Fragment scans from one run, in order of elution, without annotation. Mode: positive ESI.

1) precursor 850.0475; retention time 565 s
MZ 92.035 INT 172
MZ 101.950 INT 112
MZ 132.999 INT 149
MZ 160.947 INT 126
MZ 183.095 INT 98
MZ 185.139 INT 98
MZ 188.895 INT 112
MZ 194.006 INT 95
MZ 215.971 INT 141
MZ 238.948 INT 141
MZ 266.928 INT 109
MZ 276.117 INT 109
MZ 304.027 INT 106
MZ 359.951 INT 210
MZ 431.929 INT 138
MZ 451.935 INT 101
MZ 543.942 INT 121
MZ 564.960 INT 112
MZ 573.765 INT 109
MZ 583.979 INT 187
MZ 600.729 INT 101
MZ 602.789 INT 109
MZ 615.818 INT 126
MZ 617.790 INT 98
MZ 625.337 INT 115
MZ 656.014 INT 118
MZ 661.731 INT 101
MZ 675.725 INT 138
MZ 693.980 INT 135
MZ 698.255 INT 106
MZ 708.352 INT 138
MZ 727.474 INT 95
MZ 728.634 INT 141
MZ 783.610 INT 138
MZ 808.001 INT 1000
MZ 809.001 INT 480

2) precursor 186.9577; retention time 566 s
MZ 57.972 INT 141
MZ 90.987 INT 370
MZ 98.964 INT 1000
MZ 100.932 INT 467
MZ 100.961 INT 337
MZ 101.954 INT 467
MZ 116.973 INT 826
MZ 118.968 INT 446
MZ 128.893 INT 609
MZ 128.940 INT 446
MZ 128.965 INT 402
MZ 130.048 INT 478
MZ 144.082 INT 478
MZ 144.890 INT 511
MZ 161.113 INT 478
MZ 168.061 INT 424
MZ 171.106 INT 391
MZ 172.110 INT 467

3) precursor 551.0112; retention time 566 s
MZ 114.997 INT 302
MZ 115.960 INT 1000
MZ 116.960 INT 302
MZ 117.070 INT 381
MZ 121.952 INT 288
MZ 133.969 INT 374
MZ 166.943 INT 353
MZ 170.984 INT 309
MZ 177.929 INT 324
MZ 184.963 INT 338
MZ 214.911 INT 353
MZ 228.903 INT 345
MZ 232.910 INT 345
MZ 264.123 INT 317
MZ 288.002 INT 288
MZ 297.829 INT 403
MZ 320.918 INT 302
MZ 321.916 INT 345
MZ 340.931 INT 295
MZ 341.751 INT 295
MZ 342.916 INT 353
MZ 359.927 INT 338
MZ 378.919 INT 345
MZ 386.464 INT 367
MZ 387.462 INT 288
MZ 395.812 INT 281
MZ 403.923 INT 309
MZ 415.805 INT 317
MZ 417.300 INT 288
MZ 431.738 INT 417
MZ 434.119 INT 288
MZ 453.955 INT 281
MZ 457.823 INT 295
MZ 480.959 INT 439
MZ 499.791 INT 360
MZ 549.242 INT 317

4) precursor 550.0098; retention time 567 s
MZ 76.902 INT 219
MZ 113.973 INT 192
MZ 115.960 INT 1000
MZ 116.962 INT 187
MZ 117.960 INT 338
MZ 133.969 INT 173
MZ 134.978 INT 242
MZ 137.027 INT 183
MZ 165.939 INT 201
MZ 166.938 INT 201
MZ 184.958 INT 242
MZ 197.991 INT 201
MZ 228.960 INT 196
MZ 245.936 INT 205
MZ 249.906 INT 201
MZ 252.932 INT 187
MZ 287.999 INT 201
MZ 293.892 INT 215
MZ 321.936 INT 274
MZ 333.305 INT 224
MZ 355.962 INT 201
MZ 359.927 INT 215
MZ 379.019 INT 178
MZ 408.488 INT 251
MZ 421.503 INT 247
MZ 432.090 INT 251
MZ 439.836 INT 269
MZ 451.956 INT 205
MZ 453.948 INT 173
MZ 456.661 INT 219
MZ 458.232 INT 233
MZ 464.211 INT 192
MZ 479.912 INT 205
MZ 526.995 INT 228
MZ 543.975 INT 178
MZ 545.964 INT 224

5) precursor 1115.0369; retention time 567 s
MZ 63.033 INT 89
MZ 130.823 INT 141
MZ 152.022 INT 146
MZ 176.033 INT 112
MZ 181.788 INT 122
MZ 192.023 INT 99
MZ 192.101 INT 117
MZ 193.117 INT 89
MZ 193.905 INT 143
MZ 193.987 INT 81
MZ 194.036 INT 1000
MZ 195.038 INT 148
MZ 196.032 INT 268
MZ 197.076 INT 115
MZ 198.871 INT 68
MZ 204.026 INT 104
MZ 372.388 INT 76
MZ 411.010 INT 115
MZ 504.295 INT 107
MZ 514.203 INT 65
MZ 652.817 INT 70
MZ 656.234 INT 96
MZ 665.099 INT 115
MZ 832.136 INT 143
MZ 839.501 INT 151
MZ 881.617 INT 91
MZ 897.627 INT 102
MZ 922.014 INT 78
MZ 944.985 INT 94
MZ 948.856 INT 91
MZ 969.350 INT 70
MZ 976.073 INT 83
MZ 977.454 INT 86
MZ 1022.953 INT 70
MZ 1039.943 INT 81
MZ 1072.054 INT 83

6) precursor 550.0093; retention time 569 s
MZ 64.095 INT 206
MZ 101.990 INT 172
MZ 105.988 INT 172
MZ 115.962 INT 1000
MZ 116.952 INT 164
MZ 128.972 INT 176
MZ 133.967 INT 271
MZ 134.976 INT 233
MZ 138.954 INT 191
MZ 154.029 INT 206
MZ 169.950 INT 206
MZ 184.947 INT 176
MZ 194.950 INT 160
MZ 247.940 INT 160
MZ 248.919 INT 160
MZ 258.918 INT 187
MZ 294.890 INT 229
MZ 308.901 INT 195
MZ 315.212 INT 160
MZ 342.925 INT 240
MZ 374.153 INT 191
MZ 384.819 INT 172
MZ 385.737 INT 191
MZ 385.975 INT 183
MZ 391.784 INT 191
MZ 400.889 INT 164
MZ 402.852 INT 176
MZ 404.464 INT 198
MZ 407.017 INT 206
MZ 422.194 INT 214
MZ 442.755 INT 286
MZ 459.263 INT 187
MZ 478.257 INT 202
MZ 487.186 INT 206
MZ 504.304 INT 210
MZ 523.952 INT 172

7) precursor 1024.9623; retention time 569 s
MZ 133.960 INT 171
MZ 169.131 INT 171
MZ 194.039 INT 183
MZ 234.873 INT 150
MZ 261.880 INT 171
MZ 273.925 INT 191
MZ 398.867 INT 126
MZ 420.037 INT 126
MZ 436.229 INT 203
MZ 458.172 INT 146
MZ 472.953 INT 118
MZ 488.786 INT 163
MZ 516.874 INT 106
MZ 529.644 INT 175
MZ 537.884 INT 167
MZ 562.423 INT 199
MZ 667.185 INT 228
MZ 690.645 INT 171
MZ 774.589 INT 122
MZ 797.095 INT 146
MZ 800.071 INT 219
MZ 808.917 INT 110
MZ 873.899 INT 102
MZ 879.946 INT 114
MZ 923.935 INT 102
MZ 943.916 INT 122
MZ 944.026 INT 187
MZ 945.017 INT 106
MZ 948.274 INT 228
MZ 983.945 INT 203
MZ 984.917 INT 163
MZ 1001.951 INT 1000
MZ 1002.959 INT 130
MZ 1003.933 INT 272
MZ 1004.925 INT 134
MZ 1011.950 INT 126

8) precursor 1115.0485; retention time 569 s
MZ 130.102 INT 174
MZ 137.998 INT 320
MZ 192.022 INT 285
MZ 193.854 INT 140
MZ 193.987 INT 203
MZ 194.033 INT 541
MZ 195.038 INT 401
MZ 196.034 INT 1000
MZ 196.069 INT 128
MZ 196.099 INT 41
MZ 197.044 INT 267
MZ 199.149 INT 209
MZ 217.991 INT 192
MZ 230.895 INT 209
MZ 353.320 INT 198
MZ 415.096 INT 70
MZ 463.856 INT 215
MZ 531.675 INT 81
MZ 581.116 INT 192
MZ 596.434 INT 360
MZ 633.702 INT 203
MZ 641.875 INT 58
MZ 706.626 INT 285
MZ 739.890 INT 105
MZ 771.352 INT 186
MZ 889.495 INT 174
MZ 896.817 INT 134
MZ 915.455 INT 285
MZ 921.989 INT 180
MZ 926.478 INT 233
MZ 956.622 INT 227
MZ 995.545 INT 134
MZ 1041.928 INT 174
MZ 1101.567 INT 145
MZ 1108.003 INT 76

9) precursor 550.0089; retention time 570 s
MZ 59.991 INT 154
MZ 84.898 INT 165
MZ 107.981 INT 111
MZ 113.966 INT 124
MZ 115.961 INT 1000
MZ 116.959 INT 146
MZ 133.043 INT 132
MZ 133.971 INT 122
MZ 134.966 INT 122
MZ 166.939 INT 127
MZ 175.991 INT 127
MZ 185.955 INT 151
MZ 186.947 INT 211
MZ 198.980 INT 114
MZ 226.027 INT 130
MZ 227.925 INT 135
MZ 229.928 INT 124
MZ 230.118 INT 151
MZ 236.974 INT 122
MZ 247.923 INT 141
MZ 250.911 INT 114
MZ 321.923 INT 216
MZ 321.954 INT 122
MZ 340.260 INT 149
MZ 373.334 INT 195
MZ 379.834 INT 119
MZ 387.087 INT 138
MZ 389.923 INT 116
MZ 401.942 INT 119
MZ 414.808 INT 114
MZ 451.957 INT 114
MZ 484.966 INT 135
MZ 521.881 INT 146
MZ 545.885 INT 114
MZ 545.953 INT 181
MZ 546.978 INT 119

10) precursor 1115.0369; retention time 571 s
MZ 46.950 INT 102
MZ 57.985 INT 127
MZ 175.076 INT 146
MZ 176.025 INT 115
MZ 176.807 INT 131
MZ 178.027 INT 143
MZ 193.934 INT 118
MZ 194.037 INT 1000
MZ 195.034 INT 153
MZ 195.100 INT 96
MZ 196.034 INT 510
MZ 197.054 INT 137
MZ 199.059 INT 124
MZ 206.027 INT 121
MZ 210.952 INT 105
MZ 218.247 INT 271
MZ 243.936 INT 102
MZ 258.112 INT 124
MZ 368.982 INT 153
MZ 429.261 INT 146
MZ 507.245 INT 143
MZ 546.862 INT 111
MZ 601.261 INT 220
MZ 665.762 INT 111
MZ 727.593 INT 86
MZ 772.486 INT 73
MZ 772.834 INT 115
MZ 808.843 INT 99
MZ 852.190 INT 80
MZ 869.744 INT 102
MZ 879.556 INT 233
MZ 921.999 INT 96
MZ 922.073 INT 73
MZ 976.111 INT 111
MZ 1054.823 INT 105
MZ 1068.545 INT 76

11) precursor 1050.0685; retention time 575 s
MZ 80.924 INT 456
MZ 124.951 INT 377
MZ 129.052 INT 1000
MZ 132.112 INT 342
MZ 362.177 INT 272
MZ 434.879 INT 456
MZ 442.218 INT 184
MZ 443.794 INT 491
MZ 490.777 INT 211
MZ 498.928 INT 386
MZ 562.904 INT 404
MZ 669.624 INT 456
MZ 718.815 INT 342
MZ 759.656 INT 412
MZ 775.137 INT 272
MZ 803.852 INT 333
MZ 807.377 INT 184
MZ 819.035 INT 421
MZ 828.535 INT 140
MZ 828.626 INT 272
MZ 829.824 INT 263
MZ 833.492 INT 316
MZ 879.521 INT 263
MZ 881.960 INT 184
MZ 889.221 INT 132
MZ 899.650 INT 316
MZ 912.044 INT 298
MZ 920.870 INT 114
MZ 921.843 INT 254
MZ 941.569 INT 167
MZ 944.007 INT 114
MZ 952.464 INT 342
MZ 977.933 INT 228
MZ 1005.946 INT 395
MZ 1006.962 INT 219
MZ 1048.027 INT 263

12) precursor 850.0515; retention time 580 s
MZ 102.949 INT 165
MZ 155.005 INT 145
MZ 167.942 INT 148
MZ 249.928 INT 125
MZ 287.999 INT 145
MZ 299.921 INT 115
MZ 319.944 INT 141
MZ 357.959 INT 115
MZ 359.946 INT 121
MZ 411.930 INT 121
MZ 430.936 INT 172
MZ 431.958 INT 158
MZ 475.206 INT 155
MZ 480.012 INT 135
MZ 523.961 INT 115
MZ 543.952 INT 115
MZ 558.785 INT 151
MZ 560.154 INT 252
MZ 563.953 INT 121
MZ 590.364 INT 128
MZ 611.326 INT 151
MZ 633.671 INT 138
MZ 635.677 INT 121
MZ 645.803 INT 118
MZ 655.958 INT 168
MZ 663.621 INT 158
MZ 675.974 INT 370
MZ 676.988 INT 118
MZ 719.647 INT 115
MZ 727.388 INT 151
MZ 739.067 INT 141
MZ 795.617 INT 165
MZ 807.993 INT 1000
MZ 808.152 INT 135
MZ 808.998 INT 380
MZ 810.023 INT 118

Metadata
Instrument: maXis
Sample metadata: run type: standard; extract: methanol; dose: 10 µM
Data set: NIH Pharmacologically Active Library
